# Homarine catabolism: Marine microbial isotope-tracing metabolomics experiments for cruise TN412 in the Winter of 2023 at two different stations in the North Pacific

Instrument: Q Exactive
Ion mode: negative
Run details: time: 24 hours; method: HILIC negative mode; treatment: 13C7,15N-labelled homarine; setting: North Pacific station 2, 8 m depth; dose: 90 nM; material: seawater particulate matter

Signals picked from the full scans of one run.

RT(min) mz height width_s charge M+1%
1.82 93.019 5.8e4 11 - -
1.82 243.100 5.7e4 31 - -
1.82 96.044 5.4e4 5 - -
1.82 158.035 4.8e4 8 - -
1.82 96.019 4.2e4 17 - -
1.84 171.067 4.0e5 28 1 14
1.84 210.078 1.0e5 11 - -
1.84 165.018 8.6e4 7 - -
1.84 559.814 5.3e4 20 - -
1.86 157.051 3.8e5 45 - -
1.86 90.009 3.4e5 26 - -
1.86 107.024 3.4e5 29 - -
1.86 162.066 2.6e5 23 - -
1.86 175.062 2.6e5 38 - -
1.86 93.008 2.5e5 22 - -
1.86 116.024 1.8e5 37 - -
1.86 162.078 1.6e5 25 - -
1.86 119.060 1.6e5 27 - -
1.86 100.039 1.4e5 49 - -
1.86 133.040 1.4e5 37 - -
1.86 200.094 1.2e5 33 - -
1.86 61.001 1.1e5 10 - -
1.86 174.066 1.0e5 20 - -
1.86 151.062 1.0e5 8 - -
1.86 84.027 8.4e4 32 - -
1.86 117.020 8.4e4 10 - -
1.86 109.051 8.0e4 24 - -
1.86 196.062 7.7e4 13 - -
1.86 150.030 7.7e4 21 - -
1.86 110.024 7.0e4 17 - -
1.86 151.039 6.7e4 20 - -
1.86 228.089 6.7e4 16 - -
1.86 239.105 6.3e4 52 - -
1.86 178.061 6.2e4 22 - -
1.86 176.057 6.0e4 34 - -
1.86 229.084 6.0e4 13 - -
1.86 85.039 5.9e4 72 - -
1.86 227.105 5.7e4 14 - -
1.86 199.062 5.5e4 5 - -
1.86 103.029 5.3e4 18 - -
1.86 165.091 5.0e4 5 - -
1.87 94.040 1.1e5 21 - -
1.87 123.066 1.0e5 24 - -
1.87 73.016 9.9e4 38 - -
1.87 199.073 9.3e4 10 - -
1.87 95.060 8.8e4 35 - -
1.87 230.105 6.6e4 12 - -
1.87 151.050 5.1e4 23 - -
1.87 95.975 4.6e4 16 - -
1.87 78.918 4.5e4 45 - -
1.90 242.176 2.3e5 8 - -
1.90 117.091 1.2e5 54 - -
1.90 152.034 4.1e4 11 - -
1.92 67.029 2.8e5 35 - -
1.92 135.055 1.4e5 26 - -
1.92 188.093 1.0e5 26 - -
1.92 187.073 8.0e4 43 - -
1.92 134.059 6.6e4 28 - -
1.92 201.149 6.6e4 9 - -
1.92 146.054 6.5e4 55 - -
1.92 101.034 6.4e4 23 - -
1.93 207.012 4.1e5 6 1 14
1.93 171.102 1.7e5 16 - -
1.93 114.018 1.4e5 30 - -
1.93 61.027 7.9e4 27 - -
1.95 145.086 1.3e5 7 - -
1.95 187.098 5.4e4 20 - -
1.95 107.060 5.1e4 9 - -
1.95 189.089 4.5e4 6 - -
1.96 112.984 1.2e5 6 - -
1.96 135.044 9.6e4 7 - -
1.96 123.019 8.2e4 40 - -
1.96 146.024 5.8e4 19 - -
1.96 215.959 5.7e4 5 - -
1.96 61.004 4.5e4 9 - -
1.98 110.071 5.7e4 21 - -
1.98 85.003 4.3e4 5 - -
1.99 164.046 9.8e4 7 - -
1.99 166.061 9.0e4 21 - -
1.99 213.089 7.8e4 7 - -
1.99 94.003 7.5e4 17 - -
1.99 154.061 6.6e4 40 - -
1.99 193.072 6.6e4 23 - -
1.99 126.030 6.3e4 13 - -
1.99 115.039 4.7e4 10 - -
1.99 205.073 4.1e4 12 - -
2.01 161.046 1.2e5 31 - -
2.01 227.092 7.9e4 7 - -
2.01 176.082 6.1e4 38 - -
2.01 147.055 4.2e4 5 - -
2.04 184.007 9.1e4 9 - -
2.04 124.000 4.5e4 5 - -
2.05 300.182 1.6e5 9 - -
2.05 210.059 1.4e5 21 - -
2.05 71.013 6.0e4 61 - -
2.05 139.061 5.9e4 16 - -
2.05 68.024 4.9e4 7 - -
2.05 201.089 4.9e4 13 - -
2.07 224.985 1.6e5 6 - -
2.07 84.044 1.0e5 30 - -
2.07 211.912 4.4e4 11 - -
2.07 112.998 4.3e4 22 - -
2.07 96.976 4.1e4 14 - -
2.08 124.050 3.7e5 9 - -
2.08 172.062 2.0e5 37 - -
2.08 185.082 1.2e5 27 - -
2.08 93.045 8.9e4 22 - -
2.08 154.086 8.3e4 23 - -
2.08 155.035 7.4e4 10 - -
2.08 146.046 5.3e4 44 - -
2.08 137.071 5.1e4 59 - -
2.08 93.019 4.9e4 4 - -
2.08 132.019 4.6e4 42 - -
2.08 108.044 4.4e4 13 - -
2.10 199.006 2.0e5 6 - -
2.10 214.081 1.8e5 28 - -
2.10 137.023 1.3e5 5 - -
2.10 143.035 7.7e4 21 - -
2.11 129.055 1.2e5 7 - -
2.11 131.043 5.2e4 16 - -
2.13 105.055 7.2e4 5 - -
2.13 61.004 6.2e4 17 - -
2.13 250.036 5.2e4 15 - -
2.13 107.049 4.8e4 6 - -
2.15 138.019 2.0e5 6 - -
2.15 193.108 1.1e5 7 - -
2.15 108.038 9.2e4 18 - -
2.15 180.033 8.4e4 6 - -
2.15 546.826 6.2e4 8 - -
2.15 61.010 6.1e4 7 - -
2.15 473.283 4.9e4 13 - -
2.15 147.055 4.3e4 5 - -
2.16 165.077 1.6e5 14 - -
2.16 211.073 8.0e4 13 - -
2.16 237.089 6.7e4 25 - -
2.16 272.019 5.8e4 34 - -
2.16 176.093 5.1e4 27 - -
2.16 126.030 4.9e4 14 - -
2.16 160.070 4.2e4 9 - -
2.18 171.011 3.9e5 5 - -
2.18 61.001 2.9e5 6 - -
2.18 122.035 2.4e5 5 - -
2.18 183.102 7.0e4 9 - -
2.18 163.039 4.3e4 7 - -
2.18 96.969 4.2e4 14 - -
2.19 283.119 9.4e4 13 - -
2.21 189.112 5.3e4 5 - -
2.22 93.000 2.1e5 6 - -
2.22 93.018 1.8e5 6 - -
2.22 213.043 1.4e5 6 - -
2.22 98.955 1.0e5 9 - -
2.24 92.020 2.8e5 5 - -
2.24 93.018 1.6e5 5 - -
2.24 61.027 8.8e4 38 - -
2.24 61.036 8.0e4 79 - -
2.24 219.052 4.8e4 5 - -
2.25 122.035 2.9e5 14 - -
2.25 124.050 2.7e5 7 - -
2.25 131.070 2.4e5 6 - -
2.25 96.044 4.3e4 26 - -
2.27 225.161 1.3e5 9 - -
2.27 100.003 5.1e4 14 - -
2.27 201.089 4.1e4 7 - -
2.28 107.043 4.2e5 9 1 11
2.28 173.118 1.5e5 4 - -
2.28 157.086 1.4e5 6 - -
2.28 245.103 1.4e5 5 - -
2.28 160.051 1.2e5 35 - -
2.28 143.070 1.2e5 5 - -
2.28 135.970 8.1e4 7 - -
2.28 169.086 8.1e4 6 - -
2.28 151.039 7.9e4 16 - -
2.28 241.072 4.6e4 6 - -
2.28 212.132 4.0e4 86 - -
2.30 199.061 1.2e5 4 - -
2.30 115.039 1.0e5 6 - -
2.30 208.110 8.7e4 7 - -
2.30 119.035 4.7e4 5 - -
2.31 72.992 7.4e4 12 - -
2.31 159.102 5.3e4 6 - -
2.33 87.019 4.8e4 6 - -
2.36 209.045 2.0e5 6 - -
2.36 87.007 6.5e4 81 - -
2.36 148.112 4.7e4 19 - -
2.37 265.129 1.3e5 7 - -
2.39 134.046 4.5e4 13 - -
2.39 377.983 4.3e4 7 - -
2.42 128.034 4.5e4 23 - -
2.48 74.993 1.4e5 13 - -
2.48 61.998 1.1e5 153 - -
2.48 90.970 8.9e4 15 - -
2.48 140.964 6.3e4 21 - -
2.48 191.057 4.5e4 10 - -
2.50 169.097 1.5e5 74 - -
2.50 93.028 5.5e4 19 - -
2.50 149.082 4.6e4 10 - -
2.50 114.935 4.6e4 10 - -
2.51 122.035 2.9e5 6 - -
2.51 124.050 2.8e5 13 - -
2.51 107.024 2.4e5 43 - -
